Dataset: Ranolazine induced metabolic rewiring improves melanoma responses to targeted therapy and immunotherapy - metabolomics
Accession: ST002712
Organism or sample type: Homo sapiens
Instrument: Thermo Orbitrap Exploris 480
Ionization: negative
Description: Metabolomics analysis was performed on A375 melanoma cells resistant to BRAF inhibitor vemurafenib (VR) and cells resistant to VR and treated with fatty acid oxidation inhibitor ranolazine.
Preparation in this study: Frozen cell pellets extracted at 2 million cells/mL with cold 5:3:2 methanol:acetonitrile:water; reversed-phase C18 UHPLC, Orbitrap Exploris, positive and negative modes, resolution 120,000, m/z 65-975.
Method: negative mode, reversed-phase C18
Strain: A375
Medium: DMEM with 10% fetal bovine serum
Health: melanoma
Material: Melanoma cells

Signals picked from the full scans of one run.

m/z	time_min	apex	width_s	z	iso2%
390.329	2.15	6.2e4	5	-	-
65.015	2.15	5.6e4	2	-	-
353.200	2.15	5.5e5	14	-	-
473.218	2.15	5.5e5	2	1	-
377.299	2.15	4.6e5	17	-	-
299.223	2.15	3.1e5	3	-	-
375.239	2.15	2.8e5	3	-	-
459.203	2.15	1.4e5	1	-	-
672.498	2.15	8.3e4	5	-	-
547.422	2.15	6.4e4	1	-	-
222.077	2.16	4.7e5	1	-	-
169.123	2.16	1.4e5	5	-	-
385.171	2.16	1.0e5	8	-	-
361.223	2.16	8.5e4	2	-	-
785.670	2.16	7.7e4	2	-	-
417.268	2.16	4.1e5	11	-	-
237.150	2.16	6.8e4	3	-	-
307.078	2.17	2.0e5	2	-	-
225.111	2.17	2.0e5	1	-	-
389.331	2.17	1.7e5	5	-	-
631.515	2.17	1.5e5	1	-	-
521.387	2.17	1.1e5	12	-	-
698.513	2.17	8.7e4	5	-	-
582.378	2.17	7.5e4	1	-	-
257.103	2.17	6.2e4	4	-	-
239.126	2.17	5.1e5	2	-	-
515.265	2.17	1.1e5	1	-	-
431.177	2.17	7.2e4	3	-	-
570.068	2.18	4.6e5	1	1	42
556.053	2.18	4.0e5	1	-	-
524.042	2.18	3.3e5	1	-	-
526.039	2.18	2.6e5	1	-	-
421.299	2.18	2.4e5	10	-	-
289.087	2.18	1.7e5	2	-	-
565.397	2.18	1.4e5	1	-	-
131.035	2.18	9.6e4	4	-	-
137.892	2.18	8.2e4	3	-	-
319.177	2.18	7.5e4	8	-	-
179.056	2.18	7.1e4	4	-	-
159.066	2.18	6.4e4	2	-	-
623.967	2.18	6.3e5	1	1	79
311.223	2.18	2.9e5	4	-	-
297.171	2.18	2.5e5	1	-	-
381.049	2.18	2.3e5	1	-	-
839.487	2.18	2.3e5	2	1	-
227.202	2.18	2.0e5	7	-	-
97.328	2.18	1.8e5	3	-	-
435.278	2.18	1.8e5	7	-	-
474.362	2.18	1.5e5	2	-	-
241.217	2.18	1.4e5	14	-	-
418.271	2.18	1.4e5	8	-	-
546.024	2.18	1.2e5	1	-	-
431.320	2.18	1.1e5	10	-	-
510.263	2.18	9.3e4	4	-	-
299.187	2.18	8.5e4	4	-	-
452.294	2.18	8.2e4	6	-	-
399.275	2.18	7.1e4	4	-	-
227.399	2.19	6.6e5	3	-	-
253.181	2.19	1.9e5	2	-	-
413.166	2.19	1.7e5	3	-	-
688.581	2.19	1.4e5	7	-	-
534.354	2.19	1.1e5	14	-	-
503.163	2.19	1.1e5	12	-	-
387.276	2.19	8.6e4	7	-	-
78.919	2.19	8.0e4	2	-	-
384.179	2.19	7.1e4	3	-	-
344.174	2.19	6.6e4	2	-	-
143.991	2.19	6.4e4	2	-	-
363.185	2.19	1.4e5	5	-	-
307.204	2.19	1.1e5	1	-	-
815.487	2.19	1.0e5	2	-	-
367.168	2.19	1.0e5	9	-	-
222.125	2.19	8.0e4	6	-	-
376.280	2.19	5.9e4	2	-	-
327.218	2.20	4.4e5	3	1	-
389.322	2.20	4.2e5	14	-	-
426.187	2.20	3.6e5	8	-	-
353.207	2.20	1.6e5	12	-	-
387.294	2.20	1.4e5	7	-	-
96.168	2.20	1.3e5	2	-	-
677.449	2.20	1.0e5	20	-	-
295.228	2.20	8.5e4	1	-	-
780.593	2.20	7.3e4	4	-	-
273.134	2.20	7.1e4	2	-	-
389.331	2.20	1.7e5	8	-	-
455.267	2.20	1.6e5	13	-	-
472.258	2.20	1.4e5	4	-	-
444.198	2.20	1.1e5	2	-	-
422.302	2.20	8.8e4	2	-	-
511.258	2.20	7.5e4	2	-	-
463.274	2.20	6.6e4	9	-	-
340.240	2.20	5.7e4	2	-	-
241.181	2.20	5.6e5	3	1	-
521.182	2.20	4.4e5	2	-	-
488.895	2.20	3.4e5	1	-	-
474.879	2.20	3.0e5	1	-	-
490.892	2.20	2.7e5	1	-	-
476.876	2.20	1.9e5	1	-	-
408.269	2.20	1.8e5	12	-	-
486.898	2.20	1.5e5	1	-	-
507.166	2.20	1.4e5	1	-	-
134.047	2.20	6.9e4	5	-	-
426.877	2.21	5.3e5	1	-	-
569.333	2.21	4.6e5	1	-	-
257.212	2.21	4.0e5	2	1	-
391.270	2.21	3.7e5	2	-	-
432.868	2.21	3.2e5	1	-	-
318.905	2.21	2.9e5	1	-	-
509.261	2.21	2.9e5	9	-	-
687.578	2.21	2.6e5	9	-	-
427.182	2.21	2.3e5	8	-	-
316.908	2.21	2.1e5	1	-	-
466.847	2.21	1.3e5	1	-	-
384.176	2.21	1.2e5	6	-	-
472.882	2.21	1.1e5	1	-	-
320.902	2.21	1.1e5	1	-	-
491.869	2.21	1.0e5	1	-	-
378.301	2.21	7.4e4	3	-	-
547.386	2.21	6.9e4	2	-	-
879.501	2.21	6.9e4	2	-	-
269.249	2.21	6.8e4	2	-	-
314.242	2.21	6.1e4	3	-	-
405.304	2.21	4.0e5	15	1	-
361.278	2.21	2.4e5	14	-	-
421.281	2.21	1.6e5	3	-	-
759.566	2.21	8.5e4	3	-	-
117.056	2.21	8.0e4	4	-	-
420.130	2.21	5.5e4	3	-	-
355.107	2.21	5.2e4	2	-	-
611.402	2.22	5.0e5	4	-	-
841.503	2.22	4.5e5	2	1	-
269.212	2.22	4.1e5	2	-	-
225.150	2.22	3.9e5	2	-	-
343.267	2.22	3.9e5	19	-	-
403.325	2.22	3.3e5	14	-	-
97.328	2.22	2.4e5	4	-	-
653.359	2.22	2.3e5	4	1	-
579.357	2.22	2.1e5	12	-	-
785.670	2.22	1.8e5	3	1	-
597.368	2.22	1.6e5	9	-	-
343.249	2.22	1.4e5	6	-	-
309.207	2.22	1.2e5	4	-	-
345.283	2.22	1.1e5	12	-	-
359.244	2.22	8.9e4	3	-	-
547.422	2.22	8.3e4	4	-	-
93.824	2.22	8.0e4	14	-	-
348.203	2.22	7.3e4	3	-	-
433.263	2.22	7.2e4	2	-	-
401.273	2.22	6.9e4	3	-	-
701.594	2.22	4.9e5	17	-	-
617.482	2.22	3.6e5	5	1	-
315.254	2.22	3.3e5	3	-	-
412.172	2.22	2.3e5	5	-	-
329.233	2.22	2.1e5	5	-	-
447.171	2.22	1.8e5	13	-	-
526.258	2.22	1.6e5	2	-	-
779.590	2.22	1.3e5	6	-	-
551.363	2.22	1.2e5	4	-	-
381.241	2.22	1.2e5	5	-	-
714.897	2.22	9.6e4	2	-	-
403.306	2.23	4.7e5	16	1	-
299.223	2.23	3.5e5	2	-	-
315.075	2.23	3.4e5	1	-	-
297.047	2.23	2.3e5	1	-	-
385.260	2.23	2.0e5	2	-	-
285.083	2.23	8.6e4	5	-	-
227.400	2.23	5.1e5	3	-	-
314.078	2.23	3.8e5	2	-	-
346.260	2.23	2.8e5	2	1	-
135.895	2.23	2.6e5	7	-	-
587.472	2.23	2.2e5	1	-	-
132.900	2.23	1.1e5	12	-	-
136.892	2.24	6.8e5	10	-	-
502.081	2.24	4.8e5	1	-	-
403.270	2.24	4.1e5	3	1	-
535.403	2.24	2.3e5	5	-	-
612.404	2.24	2.1e5	4	-	-
464.315	2.24	1.8e5	5	-	-
763.511	2.24	1.7e5	8	-	-
161.914	2.24	1.7e5	6	-	-
374.140	2.24	1.2e5	2	-	-
325.257	2.24	1.1e5	9	-	-
736.530	2.24	1.1e5	2	-	-
131.035	2.24	1.0e5	7	-	-
563.381	2.24	9.4e4	1	-	-
427.190	2.24	8.5e4	8	-	-
539.326	2.24	7.2e4	6	-	-
242.176	2.24	7.2e4	2	-	-
381.260	2.24	7.2e4	2	-	-
392.292	2.24	6.6e4	3	-	-
91.305	2.24	5.9e4	4	-	-
460.186	2.24	5.4e4	4	-	-
418.326	2.24	6.0e5	15	-	-
473.385	2.24	5.6e5	5	1	-
611.037	2.24	4.3e5	1	-	-
702.597	2.24	2.8e5	4	-	-
381.195	2.24	2.6e5	6	-	-
325.238	2.24	2.1e5	2	-	-
791.487	2.24	1.9e5	2	1	-
790.537	2.24	1.8e5	8	-	-
706.900	2.24	1.7e5	3	2	-
183.139	2.24	1.7e5	3	-	-
267.197	2.24	1.3e5	6	-	-
561.438	2.24	1.2e5	16	-	-
404.328	2.24	1.1e5	11	-	-
422.258	2.24	8.8e4	7	-	-
455.276	2.24	8.0e4	4	-	-
341.251	2.24	7.7e4	2	-	-
905.519	2.24	6.7e4	2	-	-
782.497	2.24	6.2e4	2	-	-
586.532	2.24	5.5e4	2	-	-
629.028	2.24	2.7e5	1	-	-
632.002	2.24	1.8e5	1	-	-
761.954	2.24	1.7e5	6	-	-
524.278	2.24	1.0e5	1	-	-
457.212	2.24	9.4e4	5	-	-
549.290	2.24	9.1e4	15	-	-
806.495	2.24	8.9e4	4	-	-
187.098	2.24	6.2e4	5	-	-
168.989	2.24	5.7e4	4	-	-
97.579	2.24	5.3e4	5	-	-
367.046	2.25	1.6e5	1	-	-
329.161	2.25	6.6e4	3	-	-
593.390	2.25	5.0e4	4	-	-
253.142	2.25	5.7e5	1	-	-
451.151	2.25	2.5e5	2	1	-
645.532	2.25	1.8e5	2	-	-
390.329	2.25	1.0e5	7	-	-
393.312	2.25	9.3e4	8	-	-
395.274	2.25	8.7e4	4	-	-
515.414	2.25	6.3e4	1	-	-
313.181	2.25	6.2e4	1	-	-
343.177	2.25	6.0e4	2	-	-
594.376	2.26	1.8e5	22	-	-
239.126	2.26	1.7e5	1	-	-
579.412	2.26	1.6e5	2	-	-
729.527	2.26	5.1e4	1	-	-
788.524	2.26	3.0e5	10	-	-
447.174	2.26	1.2e5	1	-	-
365.233	2.26	9.4e4	2	-	-
843.519	2.27	6.2e5	2	1	-
855.502	2.27	4.1e5	4	1	-
223.020	2.27	7.8e4	7	-	-
703.599	2.27	6.2e4	2	-	-
287.223	2.27	2.8e5	2	-	-
383.280	2.27	2.1e5	2	-	-
774.546	2.27	1.7e5	9	-	-
119.035	2.28	7.3e4	3	-	-
115.004	2.28	6.3e4	1	-	-
327.254	2.28	3.8e5	2	-	-
272.231	2.29	1.6e5	2	-	-
80.917	2.29	9.2e4	3	-	-
840.569	2.29	7.8e4	4	-	-
125.900	2.29	6.8e4	2	-	-
339.254	2.29	6.6e4	2	-	-
869.535	2.29	6.9e5	2	1	21
614.358	2.29	3.3e5	7	-	-
792.555	2.29	2.9e5	9	-	-
97.328	2.29	2.1e5	1	-	-
728.524	2.29	1.3e5	16	-	-
500.278	2.29	1.3e5	3	-	-
772.512	2.29	1.1e5	9	-	-
379.244	2.29	1.0e5	7	-	-
392.292	2.29	8.7e4	4	-	-
213.186	2.29	7.4e4	5	-	-
227.399	2.29	4.9e5	5	-	-
750.545	2.29	3.6e5	12	-	-
765.527	2.29	2.2e5	18	-	-
446.242	2.29	1.5e5	5	-	-
805.504	2.29	1.2e5	3	-	-
399.252	2.29	1.0e5	9	-	-
611.330	2.29	9.8e4	4	-	-
590.268	2.29	8.2e4	6	-	-
547.422	2.29	7.9e4	2	-	-
137.941	2.29	7.8e4	2	-	-
485.271	2.29	6.2e4	4	-	-
404.328	2.29	5.5e4	2	-	-
582.379	2.29	5.2e4	3	-	-
277.184	2.29	5.0e4	2	-	-
869.517	2.30	4.1e5	4	-	-
593.373	2.30	4.0e5	29	-	-
743.543	2.30	3.9e5	14	1	-
613.033	2.30	2.9e5	2	-	-
444.245	2.30	2.9e5	18	-	-
399.275	2.30	2.6e5	2	-	-
392.317	2.30	2.3e5	11	-	-
527.253	2.30	1.2e5	13	-	-
536.406	2.30	1.1e5	8	-	-
389.341	2.30	9.9e4	7	-	-
802.561	2.30	9.8e4	6	-	-
698.513	2.30	9.3e4	8	-	-
390.329	2.30	9.2e4	12	-	-
99.009	2.30	7.6e4	12	-	-
718.530	2.30	7.4e4	2	-	-
266.151	2.30	7.0e4	3	-	-
418.271	2.30	6.0e4	2	-	-
87.393	2.30	5.9e4	4	-	-
288.941	2.30	5.3e5	1	-	-
221.155	2.30	4.5e5	1	-	-
397.254	2.30	2.8e5	4	-	-
564.097	2.30	1.9e5	1	-	-
375.277	2.30	1.7e5	3	-	-
408.269	2.30	1.5e5	5	-	-
739.512	2.30	1.5e5	4	-	-
596.348	2.30	8.0e4	5	-	-
705.571	2.30	7.8e4	3	-	-
393.286	2.30	4.9e4	2	-	-
118.927	2.31	5.7e5	6	-	-
423.306	2.31	5.1e5	4	-	-
422.312	2.31	4.7e5	4	-	-
286.944	2.31	3.5e5	1	-	-
831.502	2.31	1.6e5	5	-	-
720.497	2.31	1.5e5	5	-	-
793.558	2.31	1.4e5	8	-	-
715.512	2.31	1.3e5	8	-	-
411.234	2.31	1.2e5	19	-	-
103.040	2.31	1.0e5	11	-	-
888.568	2.31	8.3e4	4	-	-
107.015	2.31	7.9e4	1	-	-
215.051	2.31	7.6e4	11	-	-
223.020	2.31	7.2e4	2	-	-
521.387	2.31	6.2e4	2	-	-
87.728	2.31	5.7e4	4	-	-
448.363	2.31	5.6e4	2	-	-
424.274	2.31	2.2e5	14	-	-
870.521	2.31	1.4e5	5	-	-
551.362	2.31	1.0e5	9	-	-
734.535	2.31	9.7e4	5	-	-
393.296	2.31	7.8e4	5	-	-
187.098	2.31	7.1e4	4	-	-
273.134	2.31	6.4e4	2	-	-
159.067	2.32	5.3e5	1	-	-
185.083	2.32	1.9e5	2	-	-
187.062	2.32	1.1e5	2	-	-
368.193	2.32	1.1e5	16	-	-
381.260	2.32	1.0e5	6	-	-
736.530	2.32	9.9e4	6	-	-
201.077	2.32	8.3e4	2	-	-
65.015	2.32	4.3e5	1	-	-
145.052	2.32	4.1e5	2	-	-
790.552	2.32	2.7e5	8	-	-
552.273	2.32	1.6e5	3	1	-
99.020	2.32	7.2e4	2	-	-
395.239	2.32	7.1e4	4	-	-
793.503	2.33	3.6e5	4	1	-
447.360	2.33	3.4e5	4	-	-
329.288	2.33	3.0e5	28	-	-
341.270	2.33	2.8e5	2	-	-
97.328	2.33	1.9e5	2	-	-
758.579	2.33	1.8e5	5	1	-
832.510	2.33	1.3e5	5	-	-
671.466	2.33	1.1e5	12	-	-
403.252	2.33	6.5e4	1	-	-
409.263	2.33	6.4e4	2	-	-
256.997	2.33	5.8e4	2	-	-
355.285	2.33	1.1e5	1	-	-
119.035	2.33	7.5e4	17	-	-
413.291	2.33	7.1e4	1	-	-
752.523	2.33	5.3e4	5	-	-
424.310	2.33	1.5e5	4	-	-
197.155	2.33	9.7e4	2	-	-
299.259	2.33	7.7e4	3	-	-
113.024	2.33	7.7e4	3	-	-
447.172	2.33	7.5e4	3	-	-
91.170	2.33	7.4e4	2	-	-
86.025	2.33	5.6e4	2	-	-
213.150	2.33	5.2e4	5	-	-
342.178	2.34	3.5e5	14	-	-
491.359	2.34	2.5e5	3	-	-
751.548	2.34	2.1e5	9	-	-
769.503	2.34	1.9e5	2	1	-
91.058	2.34	1.9e5	2	-	-
355.249	2.34	1.2e5	5	-	-
301.239	2.34	7.7e4	2	-	-
229.144	2.34	6.6e4	3	-	-
545.264	2.34	6.6e4	3	-	-
417.172	2.34	6.6e4	5	-	-
267.197	2.34	5.1e4	2	-	-
515.450	2.34	4.4e5	2	1	-
247.170	2.34	1.0e5	2	-	-
762.456	2.34	8.9e4	5	-	-
132.900	2.34	7.2e4	2	-	-
100.934	2.34	5.6e4	4	-	-
341.167	2.34	5.3e4	2	-	-
611.384	2.35	2.3e5	27	1	-
319.213	2.35	1.4e5	1	-	-
309.184	2.35	1.3e5	1	-	-
436.292	2.35	1.2e5	4	-	-
406.307	2.35	8.0e4	1	-	-
842.592	2.35	6.9e4	4	-	-
410.276	2.35	6.6e4	4	-	-
241.108	2.35	6.4e4	2	-	-
433.317	2.35	5.9e5	2	1	-
419.302	2.35	2.0e5	2	-	-
118.918	2.35	8.1e4	4	-	-
846.540	2.36	1.8e5	2	-	-
342.173	2.36	1.6e5	8	-	-
285.207	2.36	8.0e4	2	-	-
863.564	2.36	8.0e4	6	-	-
231.087	2.36	6.2e4	5	-	-
